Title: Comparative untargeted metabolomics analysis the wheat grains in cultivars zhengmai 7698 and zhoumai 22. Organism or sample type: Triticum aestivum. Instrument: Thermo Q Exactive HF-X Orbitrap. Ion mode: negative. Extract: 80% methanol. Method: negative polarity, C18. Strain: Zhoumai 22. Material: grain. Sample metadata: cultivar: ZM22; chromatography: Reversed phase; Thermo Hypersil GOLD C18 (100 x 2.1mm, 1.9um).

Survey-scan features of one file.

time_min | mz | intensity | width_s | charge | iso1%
9.85 | 821.5195 | 1.8e6 | 8 | - | -
9.85 | 635.3360 | 1.6e6 | 7 | - | -
9.85 | 415.3219 | 1.6e6 | 5 | - | -
9.85 | 299.0262 | 1.4e6 | 5 | - | -
9.85 | 1264.8325 | 1.4e6 | 4 | 1 | 62
9.85 | 225.0073 | 1.3e6 | 5 | - | -
9.86 | 313.2748 | 9.3e6 | 6 | 1 | 22
9.86 | 459.3119 | 8.8e6 | 4 | 1 | 20
9.86 | 130.9430 | 6.8e6 | 6 | - | -
9.86 | 816.6211 | 5.9e6 | 8 | 1 | 42
9.86 | 697.4819 | 4.5e6 | 13 | 1 | 41
9.86 | 299.2590 | 2.4e6 | 5 | - | -
9.86 | 928.8351 | 2.4e6 | 11 | - | -
9.86 | 438.2985 | 2.2e6 | 3 | - | -
9.86 | 747.5130 | 2.1e6 | 6 | 1 | 42
9.86 | 221.6691 | 2.0e6 | 4 | - | -
9.86 | 1354.8654 | 2.0e6 | 5 | 1 | 66
9.86 | 429.3377 | 1.9e6 | 5 | - | -
9.86 | 362.9407 | 1.9e6 | 22 | - | -
9.86 | 495.3097 | 1.7e6 | 3 | - | -
9.87 | 116.9273 | 8.4e6 | 5 | - | -
9.87 | 742.5400 | 4.5e6 | 7 | 1 | 50
9.87 | 271.2278 | 4.1e6 | 6 | - | -
9.87 | 465.3404 | 2.4e6 | 12 | 1 | 40
9.87 | 227.2012 | 2.0e6 | 6 | - | -
9.87 | 353.3059 | 2.0e6 | 8 | - | -
9.87 | 786.8432 | 1.8e6 | 12 | - | -
9.87 | 690.8797 | 1.6e6 | 10 | - | -
9.88 | 455.3166 | 8.1e6 | 5 | 1 | 32
9.88 | 387.2905 | 7.4e6 | 4 | 1 | 29
9.88 | 514.8930 | 6.4e6 | 12 | - | -
9.88 | 582.8808 | 6.2e6 | 12 | 1 | 12
9.88 | 589.4259 | 2.5e6 | 8 | 1 | 43
9.88 | 793.5479 | 2.5e6 | 8 | 1 | 53
9.88 | 283.2642 | 2.4e6 | 7 | - | -
9.88 | 493.3721 | 2.4e6 | 10 | 1 | 38
9.88 | 326.2695 | 2.3e6 | 6 | - | -
9.88 | 725.8766 | 2.2e6 | 10 | 1 | 37
9.88 | 417.3379 | 1.7e6 | 7 | - | -
9.88 | 367.2852 | 1.6e6 | 5 | - | -
9.88 | 758.8667 | 1.3e6 | 10 | - | -
9.89 | 977.7412 | 8.1e6 | 7 | 1 | 40
9.89 | 378.9183 | 8.0e6 | 20 | - | -
9.89 | 792.8606 | 7.8e6 | 11 | - | -
9.89 | 446.9059 | 6.1e6 | 20 | 1 | 11
9.89 | 265.1478 | 5.5e6 | 13 | 1 | 17
9.89 | 746.5065 | 5.3e6 | 7 | - | -
9.89 | 650.8684 | 4.3e6 | 12 | - | -
9.89 | 718.8555 | 3.2e6 | 10 | - | -
9.89 | 578.8689 | 2.1e6 | 15 | - | -
9.89 | 974.7227 | 1.8e6 | 14 | - | -
9.89 | 795.5608 | 1.7e6 | 8 | - | -
9.89 | 411.3263 | 1.6e6 | 5 | - | -
9.89 | 546.2816 | 1.3e6 | 9 | - | -
9.90 | 149.0085 | 3.9e6 | 12 | - | -
9.90 | 343.2650 | 3.3e6 | 4 | 1 | 30
9.90 | 329.2696 | 2.6e6 | 5 | 1 | 25
9.90 | 510.8813 | 2.3e6 | 20 | - | -
9.90 | 522.9144 | 1.8e6 | 11 | - | -
9.90 | 435.2515 | 1.7e6 | 6 | - | -
9.90 | 463.3431 | 1.5e6 | 5 | - | -
9.90 | 394.8908 | 1.5e6 | 11 | - | -
9.90 | 630.8861 | 1.3e6 | 12 | - | -
9.91 | 116.9273 | 9.3e6 | 6 | - | -
9.91 | 371.2203 | 8.7e6 | 4 | 1 | 24
9.91 | 401.2906 | 7.9e6 | 5 | 1 | 27
9.91 | 130.9431 | 7.8e6 | 9 | - | -
9.91 | 310.9309 | 6.3e6 | 22 | - | -
9.91 | 494.9111 | 1.7e6 | 12 | - | -
9.91 | 426.9233 | 1.5e6 | 15 | - | -
9.92 | 443.3167 | 7.5e6 | 5 | 1 | 31
9.92 | 165.0400 | 5.7e6 | 10 | - | -
9.92 | 860.8475 | 4.6e6 | 11 | - | -
9.92 | 374.9067 | 2.3e6 | 22 | - | -
9.92 | 313.0788 | 2.1e6 | 9 | - | -
9.92 | 442.8942 | 2.0e6 | 20 | - | -
9.92 | 294.9531 | 1.7e6 | 22 | - | -
9.92 | 996.8226 | 1.5e6 | 10 | - | -
9.93 | 646.8567 | 1.6e6 | 13 | - | -
9.93 | 562.8986 | 1.5e6 | 13 | - | -
9.94 | 121.0283 | 6.7e6 | 10 | - | -
9.94 | 317.9511 | 4.5e6 | 22 | 1 | 34
9.94 | 521.9133 | 3.8e6 | 12 | - | -
9.94 | 409.3324 | 1.7e6 | 6 | - | -
9.94 | 609.5578 | 1.3e6 | 12 | 1 | 49
9.95 | 309.2048 | 4.5e6 | 3 | 1 | 19
9.95 | 552.4999 | 1.6e6 | 12 | - | -
9.95 | 553.4962 | 1.4e6 | 11 | - | -
9.96 | 354.3013 | 6.0e6 | 6 | 1 | 22
9.96 | 471.3114 | 3.9e6 | 8 | 1 | 38
9.96 | 411.3482 | 3.8e6 | 6 | 1 | 23
9.96 | 710.6304 | 1.6e6 | 12 | 1 | 48
9.96 | 513.1672 | 1.3e6 | 2 | - | -
9.97 | 680.6201 | 6.1e6 | 17 | 1 | 47
9.97 | 457.2960 | 5.6e6 | 13 | 1 | 34
9.97 | 678.6044 | 3.1e6 | 12 | 1 | 51
9.98 | 687.1577 | 9.2e6 | 3 | 1 | 29
9.98 | 755.1455 | 7.7e6 | 3 | 1 | 23
9.98 | 823.1331 | 5.5e6 | 3 | 1 | 27
9.98 | 668.6200 | 4.3e6 | 13 | - | -
9.98 | 891.1208 | 2.6e6 | 3 | 1 | 32
9.98 | 701.4848 | 2.2e6 | 7 | 1 | 45
9.98 | 613.1531 | 2.0e6 | 4 | - | -
9.98 | 959.1064 | 1.5e6 | 3 | - | -
9.98 | 990.3828 | 1.4e6 | 9 | - | -
9.99 | 922.3955 | 2.0e6 | 8 | - | -
9.99 | 545.1661 | 1.9e6 | 10 | - | -
9.99 | 664.6252 | 1.8e6 | 14 | 1 | 42
9.99 | 393.2131 | 1.6e6 | 9 | - | -
9.99 | 553.2701 | 1.6e6 | 7 | - | -
10.00 | 409.1907 | 7.6e6 | 9 | - | -
10.00 | 853.4051 | 5.8e6 | 8 | 1 | 59
10.00 | 425.2709 | 3.8e6 | 4 | 1 | 37
10.00 | 419.3527 | 3.7e6 | 5 | 1 | 25
10.00 | 477.1780 | 3.0e6 | 9 | - | -
10.00 | 1050.8551 | 2.7e6 | 5 | 1 | 66
10.00 | 787.4236 | 2.0e6 | 6 | - | -
10.01 | 379.1581 | 8.5e6 | 5 | 1 | 31
10.01 | 429.3007 | 5.2e6 | 5 | 1 | 29
10.01 | 325.2748 | 4.6e6 | 8 | 1 | 21
10.01 | 1321.8729 | 3.2e6 | 5 | - | -
10.01 | 1155.6260 | 2.8e6 | 7 | 1 | 57
10.01 | 1060.7956 | 2.4e6 | 6 | 1 | 61
10.01 | 642.3954 | 2.4e6 | 4 | 1 | 48
10.01 | 278.9911 | 2.3e6 | 7 | - | -
10.01 | 711.4134 | 2.0e6 | 6 | - | -
10.01 | 1122.9124 | 1.6e6 | 5 | 1 | 86
10.01 | 888.6783 | 1.5e6 | 7 | 1 | 63
10.01 | 1064.8200 | 1.4e6 | 9 | - | -
10.02 | 842.6728 | 8.2e6 | 6 | 1 | 58
10.02 | 455.3167 | 7.6e6 | 3 | 1 | 31
10.02 | 1033.7922 | 7.2e6 | 5 | 1 | 60
10.02 | 643.4260 | 3.6e6 | 6 | 1 | 44
10.02 | 1185.8987 | 3.5e6 | 4 | 1 | 69
10.02 | 814.6412 | 3.2e6 | 7 | 1 | 56
10.02 | 1088.6425 | 2.9e6 | 6 | 1 | 35
10.02 | 669.6233 | 2.1e6 | 13 | - | -
10.02 | 278.9423 | 2.0e6 | 3 | - | -
10.02 | 283.2280 | 2.0e6 | 6 | - | -
10.02 | 405.1786 | 1.6e6 | 7 | - | -
10.02 | 529.3745 | 1.4e6 | 5 | - | -
10.03 | 337.1918 | 4.4e6 | 7 | 1 | 17
10.03 | 1253.8852 | 4.3e6 | 5 | 1 | 84
10.03 | 221.6637 | 2.5e6 | 7 | - | -
10.03 | 381.3742 | 2.0e6 | 5 | - | -
10.03 | 669.3281 | 1.7e6 | 3 | 1 | 38
10.03 | 1389.8594 | 1.5e6 | 5 | 1 | 97
10.03 | 300.9932 | 1.4e6 | 3 | - | -
10.03 | 364.2109 | 1.3e6 | 5 | - | -
10.03 | 473.4364 | 1.3e6 | 6 | - | -
10.04 | 535.5211 | 2.9e6 | 16 | 1 | 49
10.04 | 1322.8760 | 2.5e6 | 5 | 1 | 38
10.04 | 635.5256 | 2.0e6 | 4 | 1 | 50
10.04 | 367.3217 | 1.9e6 | 6 | - | -
10.04 | 473.1662 | 1.5e6 | 7 | - | -
10.04 | 367.2464 | 1.4e6 | 5 | - | -
10.04 | 945.6478 | 1.3e6 | 5 | 1 | 46
10.05 | 1087.6398 | 4.8e6 | 6 | - | -
10.05 | 401.2904 | 2.5e6 | 6 | - | -
10.05 | 410.1944 | 1.8e6 | 9 | - | -
10.05 | 686.5214 | 1.7e6 | 6 | 1 | 50
10.05 | 775.3887 | 1.3e6 | 5 | - | -
10.06 | 571.4977 | 3.8e6 | 10 | 1 | 41
10.06 | 788.5087 | 1.6e6 | 11 | - | -
10.07 | 425.2573 | 2.9e6 | 6 | 1 | 26
10.07 | 1135.7399 | 2.5e6 | 8 | 1 | 73
10.07 | 1223.6133 | 1.5e6 | 7 | 1 | 59
10.08 | 921.3928 | 3.9e6 | 9 | - | -
10.08 | 989.3797 | 2.6e6 | 5 | - | -
10.08 | 1057.3669 | 1.8e6 | 5 | 1 | 43
10.08 | 1203.7276 | 1.5e6 | 7 | 1 | 75
10.09 | 823.1332 | 4.0e6 | 5 | 1 | 30
10.09 | 1007.5892 | 3.1e6 | 4 | 1 | 59
10.09 | 313.2749 | 3.0e6 | 5 | 1 | 26
10.09 | 891.1205 | 2.0e6 | 6 | 1 | 34
10.10 | 112.9862 | 1.3e6 | 8 | - | -
10.11 | 806.4960 | 5.6e6 | 13 | 1 | 53
10.11 | 554.3464 | 3.4e6 | 6 | 1 | 31
10.11 | 904.5241 | 2.6e6 | 18 | 1 | 33
10.11 | 665.2922 | 1.6e6 | 6 | 1 | 33
10.12 | 494.3254 | 1.7e6 | 6 | 1 | 30
10.12 | 874.4836 | 1.7e6 | 11 | 1 | 50
10.13 | 592.3624 | 2.8e6 | 6 | 1 | 28
10.13 | 329.2487 | 2.2e6 | 5 | 1 | 27
10.13 | 971.5060 | 2.0e6 | 16 | - | -
10.15 | 485.3482 | 1.5e6 | 6 | 1 | 28
10.16 | 503.2396 | 2.1e6 | 7 | 1 | 29
10.17 | 267.2329 | 2.6e6 | 7 | 1 | 20
10.18 | 830.5925 | 9.0e6 | 23 | - | -
10.18 | 969.4937 | 6.1e6 | 16 | 1 | 51
10.18 | 368.3169 | 4.6e6 | 5 | 1 | 21
10.18 | 548.2974 | 1.7e6 | 5 | 1 | 27
10.18 | 335.2206 | 1.5e6 | 5 | - | -
10.18 | 402.3014 | 1.4e6 | 5 | - | -
10.19 | 480.3096 | 8.3e6 | 6 | 1 | 27
10.19 | 473.3272 | 4.1e6 | 6 | 1 | 38
10.19 | 718.8557 | 1.9e6 | 15 | - | -
10.20 | 369.2799 | 6.1e6 | 5 | 1 | 30
10.20 | 341.3061 | 2.5e6 | 6 | 1 | 22
10.20 | 510.8814 | 2.5e6 | 16 | - | -
